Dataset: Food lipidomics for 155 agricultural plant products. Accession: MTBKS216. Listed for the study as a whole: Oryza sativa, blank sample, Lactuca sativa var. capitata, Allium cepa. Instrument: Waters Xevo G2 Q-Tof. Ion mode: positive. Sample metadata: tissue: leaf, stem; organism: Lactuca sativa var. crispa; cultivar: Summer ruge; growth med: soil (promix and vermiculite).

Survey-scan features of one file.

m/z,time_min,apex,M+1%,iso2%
413.163,0.34,3.8e2,-,-
473.227,0.34,3.6e2,-,-
123.079,0.34,3.2e2,-,-
260.101,0.34,3.2e2,-,-
298.096,0.34,5.2e2,-,-
170.129,0.34,4.6e2,-,-
249.152,0.34,4.2e2,-,-
208.134,0.35,1.0e3,-,-
213.147,0.35,6.6e2,-,-
188.958,0.35,6.3e2,-,-
239.163,0.35,5.8e2,-,-
215.159,0.35,9.3e2,-,-
303.140,0.35,5.4e2,-,-
182.985,0.35,3.6e2,-,-
227.160,0.35,3.6e2,-,-
139.112,0.35,3.3e2,-,-
213.150,0.36,7.5e2,-,-
163.111,0.36,4.6e2,-,-
271.190,0.36,1.5e3,27,-
144.985,0.36,5.2e2,-,-
257.129,0.36,4.7e2,-,-
247.132,0.36,4.3e2,-,-
241.093,0.37,7.9e2,13,-
269.174,0.37,4.7e2,-,-
207.142,0.37,7.2e2,-,-
221.155,0.37,4.7e2,-,-
211.133,0.38,4.7e2,-,-
183.136,0.38,4.2e2,-,-
233.156,0.38,4.2e2,-,-
207.160,0.39,4.3e2,-,-
267.158,0.39,3.9e2,-,-
275.197,0.39,3.4e2,-,-
237.148,0.39,8.0e2,-,-
170.132,0.40,5.2e2,-,-
161.133,0.41,1.5e3,-,-
188.961,0.41,5.7e2,-,-
273.186,0.41,3.3e2,-,-
226.180,0.42,6.3e2,-,-
162.135,0.42,3.4e2,-,-
197.001,0.42,6.8e2,-,-
198.157,0.42,4.2e2,-,-
228.198,0.42,4.0e2,-,-
283.188,0.43,6.6e2,-,-
146.982,0.43,3.4e2,-,-
284.184,0.43,3.4e2,-,-
293.212,0.43,3.2e2,-,-
195.137,0.43,1.1e3,-,-
200.136,0.43,8.7e2,-,-
118.086,0.43,4.5e2,-,-
163.115,0.44,5.6e2,-,-
289.189,0.44,3.1e2,-,-
197.118,0.44,8.0e2,-,-
182.131,0.45,3.8e2,-,-
291.195,0.45,7.0e2,-,-
198.161,0.45,3.8e2,-,-
192.136,0.45,3.4e2,-,-
149.131,0.46,5.9e2,-,-
149.024,0.46,4.4e2,-,-
283.151,0.46,3.8e2,-,-
235.174,0.46,3.9e2,-,-
197.005,0.46,3.6e2,-,-
182.125,0.47,7.8e2,-,-
284.189,0.47,3.3e2,-,-
197.122,0.47,4.8e2,-,-
315.088,0.47,4.0e2,-,-
163.111,0.47,3.1e2,-,-
272.185,0.48,4.6e2,-,-
283.182,0.49,5.7e2,-,-
237.140,0.49,3.3e2,-,-
188.957,0.49,5.0e2,-,-
171.151,0.49,4.2e2,-,-
162.131,0.49,3.1e2,-,-
177.051,0.49,4.8e2,-,-
219.174,0.49,3.6e2,-,-
155.973,0.49,3.3e2,-,-
255.161,0.50,8.1e2,-,-
190.957,0.50,6.2e2,-,-
329.101,0.51,3.7e2,-,-
187.137,0.51,3.7e2,-,-
197.120,0.52,7.1e2,-,-
195.141,0.52,6.8e2,21,-
180.144,0.52,4.4e2,-,-
198.161,0.52,4.0e2,-,-
182.982,0.52,6.1e2,-,-
177.055,0.52,3.5e2,-,-
255.157,0.53,7.8e2,-,-
197.000,0.53,5.6e2,-,-
263.079,0.53,3.2e2,-,-
188.960,0.53,6.2e2,-,-
269.198,0.53,4.4e2,-,-
193.123,0.54,1.1e3,-,-
317.211,0.54,3.3e2,-,-
151.097,0.54,3.4e2,-,-
263.074,0.55,3.7e2,-,-
170.130,0.55,4.8e2,-,-
171.149,0.55,3.9e2,-,-
249.206,0.56,9.4e2,-,-
190.959,0.56,5.9e2,-,-
155.970,0.56,3.2e2,-,-
149.931,0.57,7.5e2,-,-
144.987,0.57,5.2e2,-,-
147.930,0.57,8.2e2,-,-
170.126,0.58,6.1e2,-,-
193.124,0.58,8.4e2,-,-
269.205,0.58,3.5e2,-,-
199.175,0.58,3.4e2,-,-
173.154,0.58,6.6e2,-,-
269.194,0.59,3.7e2,-,-
144.983,0.59,9.4e2,-,-
188.956,0.60,5.0e2,-,-
149.935,0.61,6.4e2,-,-
146.981,0.61,5.4e2,-,-
182.986,0.61,4.1e2,-,-
197.004,0.61,5.6e2,-,-
274.277,0.62,3.6e2,-,-
118.081,0.63,3.5e2,-,-
171.139,0.63,3.2e2,-,-
144.986,0.64,6.1e2,-,-
147.932,0.64,8.2e2,-,-
190.958,0.64,6.1e2,-,-
351.250,0.64,3.8e2,28,-
391.284,0.65,4.8e2,-,-
155.973,0.66,3.1e2,-,-
170.130,0.67,6.5e2,-,-
214.149,0.68,4.0e2,-,-
225.199,0.68,1.4e3,-,-
149.932,0.69,8.4e2,-,-
343.223,0.69,3.2e2,-,-
195.142,0.70,7.9e2,-,-
170.125,0.70,4.1e2,-,-
214.155,0.70,3.6e2,-,-
289.291,0.71,3.3e2,-,-
241.204,0.73,4.9e2,-,-
103.956,0.73,4.2e2,-,-
146.986,0.73,3.7e2,-,-
171.150,0.77,6.3e2,-,-
195.139,0.78,1.1e3,-,-
233.158,0.78,4.0e2,-,-
244.266,0.79,7.2e2,-,-
343.230,0.79,3.4e2,-,-
270.207,0.79,5.5e2,-,-
300.094,0.80,9.9e2,-,-
197.002,0.80,4.9e2,-,-
147.932,0.80,8.0e2,-,-
147.929,0.81,5.7e2,-,-
149.023,0.81,3.3e2,-,-
171.138,0.82,3.6e2,-,-
190.957,0.83,9.1e2,-,-
343.225,0.83,4.0e2,-,-
295.188,0.83,3.7e2,-,-
244.260,0.83,5.1e2,-,-
188.960,0.84,7.5e2,-,-
269.198,0.84,9.7e2,-,-
279.159,0.84,3.9e2,-,-
275.203,0.84,5.4e2,-,-
182.984,0.85,3.5e2,-,-
146.980,0.85,3.5e2,-,-
191.183,0.85,3.2e2,-,-
153.132,0.85,3.8e2,-,-
209.189,0.86,3.7e2,-,-
149.929,0.86,5.9e2,-,-
268.192,0.86,4.5e2,-,-
288.284,0.89,9.2e2,-,-
135.118,0.89,3.9e2,-,-
289.294,0.90,3.3e2,-,-
197.003,0.92,7.4e2,-,-
182.988,0.92,3.6e2,-,-
221.119,0.96,3.7e2,-,-
294.210,0.97,3.8e2,-,-
452.321,0.98,1.5e3,-,-
196.999,0.98,5.4e2,-,-
144.982,0.98,4.6e2,-,-
299.170,0.99,6.5e2,-,-
227.202,1.00,3.9e2,-,-
294.205,1.00,3.8e2,-,-
144.980,1.01,7.1e2,-,-
170.129,1.01,4.3e2,-,-
283.183,1.02,4.4e2,-,-
182.985,1.03,5.9e2,-,-
171.148,1.03,3.9e2,-,-
146.980,1.03,3.4e2,-,-
149.931,1.04,6.4e2,-,-
294.209,1.04,6.3e2,-,-
197.004,1.04,5.7e2,-,-
190.960,1.04,5.0e2,-,-
221.118,1.04,3.9e2,-,-
600.399,1.05,3.4e2,-,-
146.984,1.05,3.1e2,-,-
196.999,1.06,3.5e2,-,-
221.114,1.07,5.2e2,-,-
190.957,1.08,5.3e2,-,-
714.500,1.08,3.9e2,-,-
227.164,1.09,3.6e2,-,-
144.984,1.09,6.2e2,-,-
146.980,1.10,3.2e2,-,-
118.087,1.11,3.8e2,-,-
190.960,1.11,8.8e2,-,-
197.008,1.11,3.8e2,-,-
170.132,1.11,4.3e2,-,-
316.322,1.11,3.5e2,-,-
601.412,1.12,3.5e2,-,-
197.004,1.12,3.7e2,-,-
188.963,1.13,6.8e2,-,-
297.198,1.14,6.4e2,-,-
633.411,1.14,5.1e2,-,-
599.408,1.14,1.4e3,-,-
600.416,1.15,1.0e3,38,-
599.386,1.15,9.3e2,-,-
149.928,1.15,6.4e2,-,-
182.988,1.15,3.5e2,-,-
149.932,1.16,8.7e2,-,-
297.195,1.17,5.6e2,-,-
144.984,1.18,7.7e2,-,-
373.254,1.18,4.5e2,-,-
599.404,1.18,1.5e3,-,-
316.320,1.18,9.6e2,-,-
220.113,1.19,7.6e2,26,-
453.295,1.19,3.4e2,-,-
171.150,1.19,5.0e2,-,-
170.128,1.19,4.4e2,-,-
147.932,1.20,9.5e2,-,-
391.260,1.21,7.2e2,-,-
497.298,1.21,5.1e2,-,-
600.408,1.21,4.2e2,-,-
317.292,1.22,5.1e2,-,-
297.196,1.22,4.3e2,-,-
129.104,1.22,3.7e2,-,-
144.981,1.22,5.2e2,-,-
118.090,1.22,3.7e2,-,-
699.364,1.23,7.6e2,-,-
170.131,1.23,5.9e2,-,-
277.216,1.23,6.1e2,-,-
497.307,1.23,4.6e2,-,-
200.197,1.24,4.1e2,-,-
280.159,1.24,3.8e2,-,-
325.189,1.24,5.9e2,-,-
695.406,1.24,5.7e2,-,-
677.359,1.24,3.8e2,-,-
181.122,1.24,3.7e2,-,-
699.349,1.25,5.6e2,-,-
353.270,1.25,4.8e2,-,-
192.076,1.26,3.3e2,-,-
267.167,1.28,4.3e2,-,-
383.263,1.28,4.6e2,-,-
197.004,1.28,4.4e2,-,-
181.124,1.28,3.7e2,-,-
144.984,1.29,3.6e2,-,-
251.125,1.31,1.2e3,-,-
259.188,1.31,3.8e2,-,-
167.036,1.32,1.3e3,-,-
317.283,1.33,4.3e2,-,-
316.320,1.34,5.4e2,-,-
600.409,1.35,4.6e2,-,-
353.265,1.35,5.1e2,-,-
170.127,1.36,9.0e2,-,-
144.982,1.37,4.4e2,-,-
149.935,1.37,7.6e2,-,-
1000.032,1.37,7.3e2,-,-
316.325,1.39,4.5e2,-,-
476.273,1.40,8.0e2,-,-
601.422,1.40,7.0e2,-,-
999.291,1.40,6.1e2,-,-
519.316,1.40,4.5e2,44,-
999.551,1.41,1.4e3,101,-
171.143,1.41,3.2e2,-,-
1000.280,1.41,4.8e2,-,-
999.269,1.41,3.9e2,-,-
599.412,1.42,1.2e3,-,-
999.309,1.42,5.6e2,-,-
600.394,1.42,5.2e2,-,-
277.217,1.42,4.1e2,-,-
1000.540,1.43,8.7e2,-,-
247.231,1.43,5.9e2,-,-
600.418,1.43,5.8e2,-,-
1000.306,1.43,9.8e2,-,-
144.984,1.43,4.7e2,-,-
118.091,1.44,3.6e2,-,-
1003.068,1.44,5.1e2,69,-
171.148,1.45,3.5e2,-,-
146.979,1.45,3.6e2,-,-
554.285,1.46,3.9e2,-,-
190.956,1.47,8.6e2,-,-
149.932,1.47,6.2e2,-,-
279.232,1.47,4.2e2,-,-
602.383,1.48,3.4e2,-,-
515.320,1.49,1.4e3,48,-
391.264,1.49,5.2e2,-,-
300.284,1.49,3.5e2,-,-
547.353,1.50,4.9e2,-,-
560.377,1.50,6.8e2,-,-
573.370,1.50,3.7e2,-,-
832.614,1.51,1.1e3,-,-
221.157,1.51,7.0e2,-,-
149.024,1.51,5.3e2,-,-
181.118,1.51,3.9e2,-,-
518.320,1.52,4.4e2,-,-
995.807,1.55,6.6e2,66,-
171.157,1.55,3.5e2,-,-
546.372,1.56,8.6e2,-,-
243.211,1.56,8.1e2,-,-
584.421,1.56,7.1e2,-,-
573.379,1.56,6.6e2,-,-
648.424,1.56,3.4e2,-,-
995.558,1.56,3.4e2,169,-
995.324,1.56,3.3e2,-,-
546.363,1.57,1.4e3,-,-
547.361,1.57,9.6e2,-,-
601.417,1.57,8.0e2,-,-
335.252,1.58,1.5e3,-,-
553.278,1.58,1.2e3,46,-
170.128,1.58,8.8e2,-,-
602.400,1.58,5.7e2,-,-
181.124,1.58,4.8e2,-,-
516.315,1.60,5.7e2,-,-
603.392,1.60,4.2e2,-,-
1052.648,1.61,3.8e2,-,-
575.397,1.61,3.2e2,-,-
478.288,1.62,9.0e2,-,-
329.161,1.63,3.6e2,-,-
199.167,1.63,5.5e2,-,-
301.217,1.63,4.8e2,-,-
585.421,1.63,3.8e2,-,-
600.409,1.63,3.7e2,-,-
585.431,1.64,3.9e2,-,-
182.986,1.64,3.2e2,-,-
171.150,1.64,4.6e2,-,-
618.416,1.65,6.0e2,-,-
616.418,1.65,4.3e2,-,-
144.985,1.65,3.3e2,-,-
188.957,1.66,5.7e2,-,-
479.291,1.66,5.0e2,-,-
583.411,1.66,1.1e3,-,-
618.426,1.66,8.4e2,-,-
585.416,1.66,3.2e2,-,-
342.292,1.66,5.3e2,-,-
128.105,1.66,3.6e2,-,-
181.128,1.66,3.4e2,-,-
522.345,1.67,5.5e2,-,-
169.134,1.67,3.2e2,-,-
304.293,1.69,5.8e2,-,-
391.271,1.69,3.4e2,-,-
600.429,1.69,4.1e2,-,-
149.931,1.70,7.9e2,-,-
619.434,1.71,7.0e2,-,-
408.268,1.71,5.8e2,-,-
221.157,1.71,3.8e2,-,-
302.301,1.71,1.1e3,-,-
228.230,1.71,4.0e2,-,-
272.259,1.72,7.3e2,-,-
478.291,1.73,1.5e3,-,-
326.376,1.73,7.2e2,-,-
149.023,1.73,5.6e2,-,-
170.131,1.73,5.4e2,-,-
856.509,1.73,5.1e2,-,-
659.390,1.73,6.0e2,-,-
589.368,1.74,6.2e2,-,-
391.264,1.74,4.7e2,-,-
854.494,1.74,4.6e2,-,-
615.398,1.74,4.0e2,-,-
714.496,1.74,3.4e2,-,-
680.347,1.74,3.4e2,-,-
633.413,1.74,5.6e2,-,-
583.351,1.74,1.2e3,-,-
855.547,1.74,1.1e3,-,-
538.348,1.74,5.8e2,-,-
870.529,1.74,5.2e2,-,-
691.509,1.74,3.6e2,-,-
291.237,1.75,1.1e3,-,-
147.931,1.75,9.5e2,-,-
144.982,1.75,7.4e2,-,-
428.207,1.75,6.7e2,39,-
368.156,1.75,4.2e2,-,-
411.175,1.75,4.2e2,-,-
274.161,1.75,9.5e2,-,-
887.541,1.75,6.2e2,-,-
181.124,1.75,5.6e2,-,-
600.404,1.75,5.2e2,-,-
1276.037,1.75,4.5e2,-,-
199.170,1.75,4.4e2,-,-
411.183,1.75,3.3e2,-,-
409.182,1.76,1.2e3,-,-
183.175,1.76,1.1e3,-,-
583.413,1.76,1.1e3,49,-
274.156,1.76,7.1e2,-,-
892.496,1.76,5.5e2,-,-
171.151,1.76,4.9e2,-,-
295.186,1.76,1.4e3,24,-
658.374,1.76,1.1e3,41,-
858.559,1.76,5.3e2,-,-
599.324,1.77,6.4e2,-,-
893.502,1.77,5.8e2,-,-
410.180,1.77,3.2e2,-,-
856.546,1.78,7.9e2,-,-
599.413,1.78,6.0e2,-,-
296.135,1.78,5.7e2,-,-
634.413,1.78,4.5e2,-,-
548.358,1.78,3.7e2,-,-
584.408,1.78,3.4e2,-,-
603.401,1.79,8.0e2,-,-
673.422,1.79,4.9e2,-,-
